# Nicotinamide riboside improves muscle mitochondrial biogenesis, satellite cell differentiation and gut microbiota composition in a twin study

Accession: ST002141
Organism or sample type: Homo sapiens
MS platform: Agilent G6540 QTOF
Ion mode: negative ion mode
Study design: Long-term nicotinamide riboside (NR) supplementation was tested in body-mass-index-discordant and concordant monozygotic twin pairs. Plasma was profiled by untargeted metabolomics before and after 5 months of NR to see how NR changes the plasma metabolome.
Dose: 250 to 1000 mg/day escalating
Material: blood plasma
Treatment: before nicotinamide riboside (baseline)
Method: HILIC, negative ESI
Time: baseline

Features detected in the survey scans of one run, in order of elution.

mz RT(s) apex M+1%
420.997 86 1.7e3 -
410.993 86 1.7e3 -
316.992 86 1.6e3 -
402.998 86 1.5e3 -
296.997 86 1.5e3 -
584.997 86 1.5e3 -
525.001 86 1.4e3 -
665.004 86 1.3e3 -
693.001 86 1.3e3 -
741.006 86 1.2e3 -
873.006 86 1.0e3 -
582.996 87 1.7e3 -
354.996 87 1.7e3 -
187.042 87 1.7e3 -
380.993 87 1.7e3 -
322.992 87 1.6e3 -
487.001 87 1.6e3 -
304.992 87 1.6e3 -
548.997 87 1.5e3 -
679.000 87 1.5e3 -
703.001 87 1.5e3 -
783.003 87 1.4e3 -
364.996 87 1.3e3 -
819.004 87 1.1e3 -
833.007 87 1.0e3 -
849.007 87 1.0e3 -
841.008 87 1.6e3 -
627.000 87 1.4e3 -
328.996 87 1.2e3 -
252.988 87 1.0e3 -
352.991 88 1.7e3 -
424.991 88 1.7e3 -
544.997 88 1.6e3 -
650.998 88 1.5e3 -
719.000 88 1.4e3 -
765.002 88 1.4e3 -
793.005 88 1.2e3 -
414.997 89 1.7e3 -
404.999 89 1.5e3 -
250.993 89 1.4e3 -
687.000 89 1.4e3 -
829.004 89 1.2e3 -
755.001 89 1.2e3 -
560.997 89 1.7e3 -
634.997 89 1.3e3 -
759.004 89 1.3e3 -
256.990 89 1.2e3 -
779.003 89 1.1e3 -
801.003 89 1.1e3 -
612.996 90 1.2e3 -
266.991 90 1.2e3 -
825.005 90 1.2e3 -
745.000 90 1.2e3 -
843.004 90 1.2e3 -
831.010 90 1.1e3 -
526.992 90 1.6e3 -
615.001 90 1.6e3 -
300.996 90 1.5e3 -
288.996 90 1.2e3 -
632.998 91 1.5e3 -
312.991 91 1.4e3 -
743.004 91 1.3e3 -
330.993 91 1.2e3 -
709.001 91 1.2e3 -
923.007 91 1.0e3 -
857.007 91 1.0e3 -
296.993 92 1.7e3 -
474.992 92 1.5e3 -
428.992 92 1.4e3 -
773.005 92 1.4e3 -
222.765 92 1.1e3 -
490.994 92 1.7e3 -
809.002 92 1.2e3 -
727.003 92 1.2e3 -
758.998 92 1.0e3 -
520.996 93 1.7e3 -
274.992 93 1.5e3 -
706.998 93 1.2e3 -
562.994 94 1.5e3 -
224.997 94 1.4e3 -
212.995 94 1.3e3 -
386.993 94 1.3e3 -
714.998 94 1.2e3 -
157.012 94 1.2e3 -
767.004 94 1.1e3 -
332.998 95 1.6e3 -
561.001 95 1.2e3 -
364.992 95 1.1e3 -
320.996 95 1.2e3 -
689.000 96 1.4e3 -
256.987 97 1.6e3 -
613.003 97 1.3e3 -
753.007 97 1.2e3 -
716.996 97 1.1e3 -
282.996 97 1.1e3 -
840.996 97 1.1e3 -
420.996 98 1.6e3 -
386.989 98 1.5e3 -
371.001 98 1.4e3 -
448.998 98 1.4e3 -
444.994 98 1.4e3 -
348.993 98 1.4e3 -
895.003 98 1.1e3 -
486.997 99 1.6e3 -
284.994 99 1.5e3 -
468.996 99 1.3e3 -
410.992 99 1.3e3 -
749.001 99 1.2e3 -
342.993 99 1.1e3 -
538.988 99 1.0e3 -
416.995 100 1.7e3 -
518.996 100 1.6e3 -
352.989 100 1.5e3 -
130.051 100 1.1e3 -
865.003 100 1.1e3 -
628.999 100 1.1e3 -
432.992 100 1.4e3 -
574.996 100 1.2e3 -
359.069 101 1.3e3 -
885.011 101 1.3e3 -
404.994 101 1.3e3 -
246.076 101 1.2e3 -
791.004 101 1.1e3 -
845.002 101 1.1e3 -
560.994 101 1.1e3 -
291.083 101 1.5e3 -
446.990 101 1.2e3 -
266.995 101 1.1e3 -
452.991 102 1.5e3 -
698.998 102 1.4e3 -
927.004 102 1.0e3 -
817.000 103 1.2e3 -
663.006 103 1.1e3 -
606.995 103 1.4e3 -
256.991 103 1.3e3 -
320.993 104 1.4e3 -
837.002 104 1.3e3 -
638.995 104 1.1e3 -
288.993 104 1.0e3 -
452.996 105 1.6e3 -
340.995 105 1.5e3 -
484.998 105 1.4e3 -
298.993 105 1.4e3 -
574.996 105 1.2e3 -
626.994 105 1.2e3 -
629.006 105 1.1e3 -
284.994 105 1.6e3 -
354.993 105 1.5e3 -
638.998 105 1.3e3 -
799.004 105 1.2e3 -
512.997 106 1.5e3 -
362.993 106 1.4e3 -
614.996 106 1.4e3 -
592.997 106 1.3e3 -
877.003 106 1.2e3 -
811.003 106 1.2e3 -
768.996 106 1.1e3 -
404.997 106 1.5e3 -
711.000 106 1.4e3 -
524.997 106 1.3e3 -
590.993 106 1.3e3 -
280.990 106 1.0e3 -
470.994 107 1.7e3 -
789.001 107 1.2e3 -
887.005 107 1.1e3 -
771.002 108 1.3e3 -
670.994 108 1.2e3 -
386.990 108 1.5e3 -
777.004 108 1.2e3 -
752.997 108 1.1e3 -
151.026 109 1.4e3 -
312.988 109 1.3e3 -
444.987 109 1.1e3 -
610.998 110 1.4e3 -
258.994 110 1.1e3 -
526.995 111 1.4e3 -
831.000 111 1.3e3 -
544.999 111 1.3e3 -
767.002 111 1.3e3 -
671.004 111 1.2e3 -
364.994 111 1.2e3 -
450.992 111 1.7e3 -
424.993 111 1.7e3 -
340.998 111 1.7e3 -
626.999 111 1.5e3 -
484.994 111 1.4e3 -
630.998 111 1.4e3 -
228.991 111 1.3e3 -
594.999 111 1.3e3 -
230.987 111 1.3e3 -
827.003 111 1.2e3 -
823.002 111 1.1e3 -
197.006 111 1.1e3 -
328.993 111 1.0e3 -
490.992 112 1.7e3 -
466.998 112 1.6e3 -
436.995 112 1.5e3 -
540.994 112 1.5e3 -
656.998 112 1.4e3 -
332.996 112 1.3e3 -
829.004 112 1.3e3 -
785.004 112 1.2e3 -
280.986 112 1.2e3 -
298.995 112 1.2e3 -
693.006 112 1.1e3 -
342.993 112 1.1e3 -
792.996 112 1.1e3 -
322.991 112 1.7e3 -
612.998 112 1.3e3 -
488.995 112 1.3e3 -
576.997 112 1.3e3 -
402.995 112 1.3e3 -
444.993 112 1.2e3 -
723.000 112 1.1e3 -
446.994 113 1.6e3 -
480.309 113 1.5e3 -
392.989 113 1.5e3 -
404.996 113 1.3e3 -
462.998 113 1.3e3 -
290.998 113 1.2e3 -
772.995 113 1.2e3 -
702.997 113 1.2e3 -
763.001 114 1.3e3 -
380.994 114 1.3e3 -
744.995 114 1.2e3 -
921.005 114 1.1e3 -
873.001 114 1.1e3 -
87.009 114 1.1e3 -
360.991 114 1.4e3 -
258.999 114 1.3e3 -
577.004 114 1.3e3 -
787.002 114 1.1e3 -
779.001 114 1.0e3 -
468.993 115 1.6e3 -
759.002 115 1.3e3 -
296.997 115 1.3e3 -
498.263 115 1.1e3 -
230.990 115 1.1e3 -
654.998 116 1.3e3 -
694.997 116 1.2e3 -
774.998 116 1.1e3 -
889.006 116 1.1e3 -
670.996 116 1.1e3 -
798.998 116 1.0e3 -
352.991 117 1.4e3 -
296.994 117 1.4e3 -
384.996 117 1.4e3 -
410.989 117 1.4e3 -
620.999 117 1.3e3 -
304.996 117 1.3e3 -
700.999 117 1.2e3 -
452.992 117 1.6e3 -
524.988 117 1.5e3 -
667.001 117 1.5e3 -
424.992 117 1.4e3 -
460.993 117 1.4e3 -
817.007 117 1.1e3 -
586.999 118 1.6e3 -
422.999 118 1.6e3 -
498.998 118 1.4e3 -
430.994 118 1.4e3 -
640.996 118 1.3e3 -
516.991 118 1.2e3 -
676.992 118 1.1e3 -
851.003 118 1.0e3 -
616.997 119 1.5e3 -
292.988 119 1.4e3 -
336.986 119 1.3e3 -
377.095 119 1.2e3 -
797.003 119 1.1e3 -
382.994 119 1.7e3 -
384.991 119 1.5e3 -
176.997 119 1.0e3 -
454.994 120 1.5e3 -
256.987 120 1.5e3 -
320.997 120 1.3e3 -
448.990 120 1.2e3 -
598.991 120 1.4e3 -
839.006 120 1.3e3 -
380.992 120 1.3e3 -
833.003 120 1.2e3 -
869.005 120 1.2e3 -
542.991 120 1.2e3 -
772.997 120 1.1e3 -
250.994 121 1.5e3 -
562.997 121 1.4e3 -
859.003 121 1.4e3 -
670.993 121 1.2e3 -
608.990 121 1.1e3 -
761.002 121 1.1e3 -
911.005 121 1.1e3 -
753.005 121 1.0e3 -
560.996 122 1.4e3 -
819.006 122 1.2e3 -
813.008 122 1.2e3 -
322.996 122 1.0e3 -
538.994 122 1.5e3 -
240.989 122 1.2e3 -
458.990 123 1.5e3 -
422.996 123 1.7e3 -
312.992 123 1.3e3 -
452.997 123 1.3e3 -
671.002 123 1.2e3 -
672.990 123 1.2e3 -
739.005 123 1.1e3 -
668.999 124 1.5e3 -
444.999 124 1.2e3 -
280.990 124 1.0e3 -
644.998 125 1.5e3 -
510.996 125 1.3e3 -
845.007 125 1.1e3 -
332.996 125 1.6e3 -
436.994 125 1.5e3 -
556.994 125 1.4e3 -
402.992 125 1.3e3 -
584.993 125 1.3e3 -
542.997 125 1.2e3 -
751.003 125 1.1e3 -
292.991 125 1.1e3 -
573.001 125 1.0e3 -
528.993 126 1.3e3 -
306.996 127 1.6e3 -
434.994 127 1.6e3 -
462.992 127 1.4e3 -
348.995 127 1.2e3 -
586.994 127 1.2e3 -
442.990 127 1.1e3 -
464.991 127 1.4e3 -
318.006 127 1.3e3 -
708.999 127 1.2e3 -
414.994 128 1.6e3 -
432.992 128 1.4e3 -
596.996 128 1.4e3 -
652.999 128 1.2e3 -
464.996 128 1.6e3 -
486.996 128 1.5e3 -
536.995 128 1.3e3 -
334.987 128 1.3e3 -
404.993 128 1.3e3 -
290.995 128 1.1e3 -
236.983 128 1.0e3 -
1025.007 128 1.0e3 -
338.994 129 1.7e3 -
558.992 129 1.3e3 -
719.000 129 1.3e3 -
711.003 129 1.2e3 -
646.999 130 1.4e3 -
259.001 130 1.4e3 -
550.989 130 1.3e3 -
540.992 130 1.3e3 -
743.002 130 1.1e3 -
827.002 130 1.1e3 -
673.003 130 1.1e3 -
670.997 130 1.0e3 -
488.992 130 1.6e3 -
334.993 130 1.4e3 -
496.996 130 1.4e3 -
556.990 130 1.3e3 -
732.998 130 1.2e3 -
925.005 130 1.0e3 -
478.997 131 1.1e3 -
320.996 131 1.1e3 -
250.996 131 1.1e3 -
476.993 131 1.5e3 -
432.996 131 1.5e3 -
664.999 131 1.4e3 -
284.996 131 1.3e3 -
362.992 131 1.3e3 -
590.999 131 1.3e3 -
600.991 131 1.2e3 -
446.991 131 1.2e3 -
434.999 132 1.3e3 -
725.000 132 1.3e3 -
707.002 132 1.2e3 -
438.993 133 1.6e3 -
594.994 133 1.3e3 -
240.992 133 1.1e3 -
731.000 133 1.3e3 -
296.995 133 1.3e3 -
620.992 133 1.2e3 -
740.997 133 1.2e3 -
691.002 133 1.2e3 -
246.994 133 1.1e3 -
597.002 133 1.0e3 -
454.997 134 1.6e3 -
336.988 134 1.4e3 -
628.998 134 1.4e3 -
424.986 134 1.1e3 -
864.999 134 1.0e3 -
518.996 134 1.4e3 -
737.000 134 1.3e3 -
520.989 134 1.2e3 -
695.000 134 1.1e3 71
720.999 135 1.3e3 -
631.001 135 1.2e3 -
805.002 135 1.2e3 -
687.004 135 1.1e3 -
426.990 136 1.6e3 -
438.996 136 1.6e3 -
486.993 136 1.5e3 -
